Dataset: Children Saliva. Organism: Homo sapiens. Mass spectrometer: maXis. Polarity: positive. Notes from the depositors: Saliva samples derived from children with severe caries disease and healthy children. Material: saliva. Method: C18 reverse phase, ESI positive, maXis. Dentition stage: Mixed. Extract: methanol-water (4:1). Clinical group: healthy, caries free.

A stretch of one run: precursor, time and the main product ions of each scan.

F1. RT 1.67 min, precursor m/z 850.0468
807.9972;100
850.0520;34
319.9318;22
808.9962;19
207.9779;17
225.0453;15
563.9396;15
585.7847;15
756.9851;15
228.1137;13

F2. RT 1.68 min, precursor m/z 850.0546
807.9960;100
850.0421;59
564.0425;26
226.0995;24
545.2493;23
339.9376;21
317.9402;20
229.9195;17
207.0563;17
808.9896;15

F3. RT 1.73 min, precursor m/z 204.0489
204.0480;100
187.0246;33
186.1142;11
104.0621;9
168.0966;9
123.0564;8
103.0739;6
184.9715;5
186.9626;5
187.0612;5

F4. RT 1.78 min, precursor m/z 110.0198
99.0094;100
110.0172;54
81.9315;16

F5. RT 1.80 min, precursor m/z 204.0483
204.0456;100
187.0196;96
104.0627;15
188.0233;9
102.0095;5
128.9548;5
174.1053;4
186.9585;3
189.0126;2
105.9561;2

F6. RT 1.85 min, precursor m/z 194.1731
135.0434;100
169.9585;54
133.1510;21

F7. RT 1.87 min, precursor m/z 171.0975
171.0989;100
154.0938;10
148.0267;10
131.0155;8
141.0243;7

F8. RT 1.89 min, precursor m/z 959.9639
959.9720;100
626.2562;29
200.0566;19
789.8192;15
868.8753;13
455.8354;12
825.4810;4

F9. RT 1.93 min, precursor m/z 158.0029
158.0008;100
106.9919;96
116.9751;44
127.0392;26
125.0020;23
126.0036;22
128.9547;22
117.9342;21
139.1095;8

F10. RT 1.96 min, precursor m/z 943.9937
943.9833;100
745.8126;26
458.6594;22
408.7924;19
880.6859;16
814.0772;15
499.0764;12
553.7972;12
596.8101;11
853.1093;6

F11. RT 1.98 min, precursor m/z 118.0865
118.0856;100
99.9478;14

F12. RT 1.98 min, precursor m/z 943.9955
943.9930;100
587.8196;19
852.1839;16
709.6398;12
470.0694;11
619.8890;10
757.9946;9
712.9587;8
697.7842;7
